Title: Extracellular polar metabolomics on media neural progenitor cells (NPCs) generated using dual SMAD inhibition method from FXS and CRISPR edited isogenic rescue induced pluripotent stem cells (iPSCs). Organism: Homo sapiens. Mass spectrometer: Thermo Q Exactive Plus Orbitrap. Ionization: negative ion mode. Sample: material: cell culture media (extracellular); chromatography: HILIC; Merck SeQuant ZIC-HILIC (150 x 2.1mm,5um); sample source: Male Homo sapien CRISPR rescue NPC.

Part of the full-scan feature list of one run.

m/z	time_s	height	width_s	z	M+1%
134.864	202	8.8e4	6	-	-
149.994	202	8.7e4	19	-	-
294.111	202	7.3e4	4	-	-
299.149	202	6.8e4	4	-	-
220.083	202	6.1e4	6	-	-
126.945	203	2.7e5	4	-	-
91.021	203	2.4e5	135	-	-
79.956	203	1.5e5	13	-	-
95.013	203	1.1e5	120	-	-
185.111	203	1.0e5	52	-	-
117.928	205	1.2e5	66	-	-
150.041	205	9.6e4	7	-	-
186.113	205	7.5e4	6	-	-
274.181	205	6.5e4	6	-	-
96.008	206	2.3e5	26	-	-
126.019	206	1.1e5	96	-	-
213.078	206	1.0e5	17	-	-
127.003	206	7.5e4	29	-	-
147.067	208	7.1e5	23	-	-
99.019	208	5.8e5	23	-	-
162.066	208	5.6e5	23	-	-
198.078	208	5.4e5	97	-	-
86.023	208	5.2e5	102	-	-
144.056	208	5.0e5	97	-	-
173.046	208	4.6e5	23	-	-
125.035	208	4.2e5	24	-	-
146.071	208	4.2e5	23	-	-
149.046	208	4.1e5	21	-	-
95.024	208	4.1e5	24	-	-
173.082	208	3.7e5	23	-	-
183.066	208	3.4e5	19	-	-
108.055	208	3.2e5	24	-	-
185.082	208	3.0e5	96	-	-
116.024	208	2.8e5	19	-	-
158.046	208	2.8e5	97	-	-
94.003	208	2.8e5	23	-	-
84.008	208	2.8e5	130	-	-
164.046	208	2.7e5	23	-	-
96.055	208	2.7e5	21	-	-
100.039	208	2.6e5	24	-	-
201.078	208	2.4e5	109	-	-
165.077	208	2.4e5	27	-	-
151.050	208	2.4e5	110	-	-
158.071	208	2.2e5	21	-	-
120.019	208	2.1e5	24	-	-
164.082	208	2.1e5	88	-	-
191.093	208	2.1e5	14	-	-
200.057	208	2.0e5	13	-	-
112.039	208	2.0e5	126	-	-
135.019	208	1.9e5	20	-	-
146.054	208	1.8e5	17	-	-
204.088	208	1.7e5	21	-	-
97.003	208	1.5e5	11	-	-
203.057	208	1.4e5	11	-	-
153.030	208	1.4e5	21	-	-
117.055	208	1.4e5	29	-	-
177.041	208	1.4e5	102	-	-
147.055	208	1.4e5	11	-	-
229.084	208	1.3e5	11	-	-
98.035	208	1.3e5	21	-	-
185.046	208	1.2e5	20	-	-
218.068	208	1.1e5	20	-	-
217.073	208	1.1e5	17	-	-
207.088	208	1.0e5	19	-	-
189.041	208	9.1e4	13	-	-
187.098	208	8.0e4	7	-	-
95.060	208	7.9e4	16	-	-
122.043	208	7.7e4	21	-	-
186.041	208	7.6e4	11	-	-
121.059	208	7.4e4	17	-	-
111.044	208	7.2e4	6	-	-
192.077	208	6.4e4	7	-	-
221.068	208	6.2e4	6	-	-
93.008	209	6.6e5	62	-	-
89.013	209	2.3e5	20	-	-
127.050	209	1.7e5	113	-	-
176.082	209	1.1e5	23	-	-
104.024	209	1.1e5	9	-	-
141.066	209	1.1e5	13	-	-
144.019	209	1.0e5	6	-	-
197.082	209	1.0e5	11	-	-
117.045	209	8.3e4	19	-	-
220.084	209	6.6e4	7	-	-
94.982	209	6.0e4	7	-	-
216.052	209	5.9e4	11	-	-
112.050	211	3.4e5	7	-	-
167.979	211	2.0e5	10	-	-
199.170	212	1.8e5	132	-	-
208.065	212	1.5e5	19	-	-
137.023	212	1.4e5	125	-	-
114.935	212	1.0e5	7	-	-
130.050	212	9.6e4	69	-	-
167.034	212	6.0e4	7	-	-
162.959	212	6.0e4	10	-	-
157.991	213	9.6e4	14	-	-
125.071	213	6.9e4	6	-	-
72.008	213	5.9e4	7	-	-
134.972	215	6.9e4	7	-	-
203.001	216	7.3e5	11	-	-
93.033	216	5.3e5	20	-	-
174.022	216	1.6e5	59	-	-
84.019	216	8.3e4	9	-	-
154.983	216	7.8e4	6	-	-
187.073	216	7.2e4	6	-	-
111.044	216	7.1e4	33	-	-
164.057	216	6.4e4	11	-	-
93.045	218	4.3e5	17	-	-
87.044	218	3.6e5	43	-	-
123.066	218	7.6e4	9	-	-
114.935	219	1.0e5	9	-	-
165.041	221	1.1e5	20	-	-
152.985	221	1.1e5	11	-	-
119.975	221	9.9e4	11	-	-
144.019	221	8.2e4	10	-	-
138.019	223	1.5e5	108	-	-
136.039	223	1.1e5	45	-	-
114.935	223	1.1e5	7	-	-
164.034	223	7.5e4	19	-	-
344.130	223	6.5e4	13	-	-
148.039	223	6.2e4	16	-	-
166.050	225	5.3e5	17	-	-
138.055	225	3.2e5	17	-	-
345.126	225	3.1e5	10	1	15
122.060	225	1.9e5	19	-	-
350.018	225	1.5e5	13	1	11
228.033	225	1.3e5	14	-	-
74.992	225	8.4e4	19	-	-
213.043	225	7.3e4	9	-	-
122.024	226	2.0e5	132	-	-
108.044	226	1.6e5	119	-	-
144.066	226	1.3e5	57	-	-
153.997	226	7.8e4	11	-	-
171.077	226	6.9e4	23	-	-
206.046	226	6.0e4	10	-	-
135.055	228	2.8e5	113	-	-
174.066	228	2.1e5	59	-	-
182.046	228	1.3e5	93	-	-
170.046	228	1.1e5	57	-	-
115.029	228	1.0e5	9	-	-
92.032	228	1.0e5	17	-	-
152.034	228	9.1e4	98	-	-
144.019	228	8.8e4	16	-	-
222.078	228	8.1e4	9	-	-
119.043	228	7.8e4	17	-	-
180.041	228	6.4e4	7	-	-
186.041	228	6.3e4	10	-	-
79.956	229	1.7e5	67	-	-
255.089	229	1.4e5	24	-	-
127.039	229	1.2e5	115	-	-
123.030	229	6.7e4	7	-	-
126.952	229	6.2e4	7	-	-
79.029	231	9.6e4	7	-	-
84.027	231	8.5e4	39	-	-
84.019	231	7.7e4	7	-	-
187.098	231	6.5e4	9	-	-
93.033	232	6.1e5	80	-	-
120.995	232	5.2e5	95	-	-
171.102	232	1.1e5	102	-	-
104.024	232	9.3e4	26	-	-
172.051	232	8.3e4	20	-	-
95.060	232	7.8e4	13	-	-
154.050	232	7.6e4	33	-	-
170.081	232	7.4e4	20	-	-
154.983	232	7.1e4	6	-	-
121.059	232	6.9e4	13	-	-
220.084	232	6.7e4	10	-	-
72.008	232	6.1e4	6	-	-
139.061	232	6.1e4	7	-	-
131.060	232	6.1e4	7	-	-
99.044	233	1.0e5	49	-	-
114.934	233	7.5e4	16	-	-
139.003	235	1.3e5	80	-	-
257.078	235	8.9e4	22	-	-
188.935	236	3.1e5	11	-	-
168.049	236	9.8e4	83	-	-
164.034	236	9.3e4	16	-	-
133.013	238	6.3e5	49	-	-
119.034	238	2.3e5	133	-	-
76.003	238	2.2e5	27	-	-
194.939	238	1.6e5	90	-	-
94.040	238	1.1e5	26	-	-
139.014	238	8.1e4	14	-	-
154.061	238	8.0e4	26	-	-
162.959	238	6.7e4	6	-	-
123.066	238	6.4e4	6	-	-
156.066	239	7.3e4	17	-	-
134.972	239	7.1e4	13	-	-
127.003	239	6.1e4	14	-	-
206.046	239	6.0e4	16	-	-
204.052	239	5.9e4	20	-	-
128.941	241	1.7e5	12	-	-
114.935	241	8.1e4	16	-	-
165.041	242	1.1e5	32	-	-
149.071	242	9.3e4	10	-	-
149.054	242	8.8e4	9	-	-
201.089	242	8.3e4	16	-	-
186.041	242	7.7e4	16	-	-
181.051	242	7.4e4	10	-	-
174.041	242	7.1e4	29	-	-
167.045	242	6.9e4	9	-	-
206.068	242	6.5e4	6	-	-
143.070	245	7.5e4	7	-	-
140.071	245	7.5e4	50	-	-
94.982	245	6.8e4	7	-	-
189.041	246	8.5e4	34	-	-
147.055	249	1.1e5	29	-	-
172.051	249	1.0e5	6	-	-
79.029	249	9.4e4	6	-	-
117.045	249	9.3e4	32	-	-
158.054	249	8.8e4	16	-	-
227.068	249	8.5e4	7	-	-
144.019	249	7.1e4	9	-	-
92.032	249	6.9e4	6	-	-
119.043	249	6.9e4	6	-	-
160.070	249	6.6e4	6	-	-
106.043	249	6.6e4	6	-	-
150.030	251	2.6e5	83	-	-
138.030	251	2.0e5	85	-	-
171.138	251	1.3e5	126	-	-
150.041	251	1.2e5	109	-	-
115.014	251	1.2e5	26	-	-
97.003	251	1.1e5	27	-	-
115.050	251	9.9e4	30	-	-
137.071	251	9.5e4	62	-	-
123.030	251	9.0e4	16	-	-
84.019	251	8.9e4	16	-	-
178.073	251	8.8e4	16	-	-
220.084	251	7.9e4	5	-	-
73.016	251	7.6e4	6	-	-
123.066	251	7.4e4	6	-	-
294.179	251	6.8e4	162	-	-
149.082	251	6.5e4	6	-	-
168.041	251	6.1e4	7	-	-
154.050	251	6.1e4	10	-	-
110.974	252	4.1e5	6	-	-
200.002	252	1.6e5	14	-	-
80.915	252	1.2e5	14	-	-
154.086	252	9.5e4	47	-	-
78.918	252	8.5e4	14	-	-
170.081	252	7.8e4	13	-	-
260.094	252	6.9e4	19	-	-
222.097	254	2.0e5	19	-	-
210.931	254	1.4e5	52	-	-
139.974	254	7.1e4	29	-	-
277.018	254	6.3e4	9	-	-
104.016	254	5.9e4	6	-	-
213.089	255	4.1e5	77	-	-
142.040	255	2.1e5	36	-	-
115.029	255	1.4e5	14	-	-
213.078	255	1.4e5	59	-	-
197.083	255	1.0e5	16	-	-
190.061	255	8.4e4	13	-	-
197.093	255	8.2e4	13	-	-
153.066	255	8.0e4	43	-	-
146.046	255	7.7e4	7	-	-
258.100	255	7.4e4	7	-	-
238.084	255	7.4e4	6	-	-
189.077	257	4.9e5	89	-	-
172.062	257	4.7e5	89	-	-
221.104	257	4.4e5	18	-	-
187.062	257	4.1e5	89	-	-
210.078	257	4.0e5	89	-	-
146.035	257	3.8e5	72	-	-
119.024	257	3.4e5	76	-	-
160.051	257	3.4e5	73	-	-
184.062	257	3.2e5	53	-	-
161.082	257	3.1e5	72	-	-
119.060	257	2.8e5	69	-	-
135.066	257	2.7e5	47	-	-
123.019	257	2.6e5	73	-	-
212.094	257	2.5e5	85	-	-
152.045	257	2.5e5	73	-	-
166.061	257	2.3e5	73	-	-
188.057	257	2.3e5	49	-	-
162.078	257	2.1e5	73	-	-
176.057	257	2.0e5	108	-	-
203.093	257	1.9e5	96	-	-
157.991	257	1.9e5	13	-	-
178.061	257	1.7e5	75	-	-
205.072	257	1.6e5	30	-	-
94.040	257	1.6e5	17	-	-
176.046	257	1.6e5	77	-	-
158.035	257	1.5e5	27	-	-
394.066	257	1.5e5	22	-	-
188.093	257	1.5e5	60	-	-
162.030	257	1.5e5	52	-	-
199.062	257	1.5e5	108	-	-
149.035	257	1.2e5	50	-	-
136.014	257	1.2e5	27	-	-
212.057	257	1.1e5	16	-	-
472.044	257	9.4e4	24	1	24
139.014	257	8.7e4	11	-	-
217.072	257	8.3e4	7	-	-
95.974	258	2.8e5	13	-	-
143.975	258	1.5e5	11	-	-
114.934	258	6.6e4	7	-	-
132.011	259	1.1e5	14	-	-
76.011	259	8.7e4	19	-	-
174.961	259	7.6e4	60	-	-
395.067	259	5.8e4	10	-	-
108.019	261	7.3e5	32	-	-
76.003	261	5.0e5	7	-	-
160.062	261	3.2e5	87	-	-
148.062	261	2.6e5	34	-	-
140.045	261	1.9e5	42	-	-
121.003	261	1.2e5	89	-	-
95.060	261	1.1e5	43	-	-
231.100	261	8.0e4	4	-	-
95.951	261	7.6e4	6	-	-
143.070	261	7.6e4	10	-	-
170.081	261	7.2e4	9	-	-
221.067	261	6.4e4	9	-	-
185.012	262	1.9e5	11	-	-
92.977	262	1.8e5	10	-	-
193.072	262	1.8e5	127	-	-
155.001	262	7.9e4	6	-	-
360.072	262	7.6e4	13	-	-
112.970	264	1.8e5	13	-	-
187.098	264	7.8e4	24	-	-
175.062	265	6.4e5	73	-	-
106.980	265	5.8e5	155	-	-
177.077	265	4.4e5	72	-	-
108.038	265	3.3e5	76	-	-
190.073	265	3.1e5	73	-	-
156.056	265	2.1e5	73	-	-
191.057	265	2.1e5	72	-	-
90.026	265	9.6e4	72	-	-
219.088	265	9.5e4	22	-	-
93.044	265	9.3e4	19	-	-
249.055	265	8.6e4	19	1	11
141.029	265	8.6e4	6	-	-
117.045	265	8.5e4	6	-	-
165.041	265	8.1e4	9	-	-
137.054	265	7.1e4	7	-	-
179.034	265	7.0e4	6	-	-
204.052	265	6.7e4	6	-	-
153.066	265	6.4e4	6	-	-
167.045	265	6.0e4	14	-	-
93.008	267	6.4e5	54	-	-
110.035	267	5.8e5	44	-	-
187.108	267	5.5e5	32	-	-
138.066	267	4.0e5	43	-	-
111.055	267	2.8e5	44	-	-
97.039	267	2.8e5	73	-	-
94.003	267	2.7e5	9	-	-
132.019	267	1.9e5	20	-	-
124.006	267	1.8e5	13	-	-
122.071	267	1.3e5	36	-	-
79.029	267	1.2e5	23	-	-
108.032	267	1.1e5	32	-	-
96.044	267	1.0e5	85	-	-
103.998	267	1.0e5	102	-	-
123.030	267	1.0e5	14	-	-
216.052	267	8.7e4	9	-	-
149.054	267	8.3e4	22	-	-
144.019	267	7.9e4	30	-	-
149.082	267	7.7e4	19	-	-
160.070	267	6.8e4	9	-	-
154.983	267	6.3e4	6	-	-
392.069	268	5.4e5	20	-	-
114.018	268	4.4e5	32	-	-
146.081	268	2.2e5	22	-	-
437.214	268	1.9e5	12	1	25
167.057	268	1.4e5	125	-	-
104.024	268	1.2e5	26	-	-
141.066	268	1.1e5	56	-	-
322.077	268	7.9e4	16	-	-
125.071	268	7.0e4	6	-	-
202.073	269	4.1e5	73	-	-
228.089	269	2.8e5	32	-	-
211.073	269	2.1e5	96	-	-
230.104	269	1.6e5	4	1	5
172.070	269	1.3e5	19	-	-
170.046	269	1.2e5	36	-	-
84.027	269	1.1e5	19	-	-
252.100	269	1.1e5	46	-	-
147.055	269	1.1e5	50	-	-
180.077	269	1.1e5	46	-	-
154.061	269	1.0e5	6	-	-
157.086	269	8.2e4	19	-	-
221.067	269	6.2e4	7	-	-
180.041	269	6.2e4	6	-	-
112.984	271	5.4e5	242	-	-
470.046	271	2.0e5	20	1	22
240.085	271	1.0e5	12	-	-
206.046	271	7.2e4	10	-	-
164.034	271	7.2e4	13	-	-
243.081	271	1.5e5	18	-	-
171.077	272	9.4e4	24	-	-
393.070	272	8.3e4	19	-	-
254.016	272	7.8e4	14	-	-
154.086	272	7.0e4	7	-	-
452.036	272	5.8e4	20	1	22
88.039	274	5.6e5	59	-	-
163.112	274	3.1e5	139	-	-
144.102	274	1.1e5	10	-	-
136.039	274	9.6e4	54	-	-
115.014	275	1.5e5	14	-	-
100.998	275	1.4e5	4	-	-
97.003	275	1.3e5	23	-	-
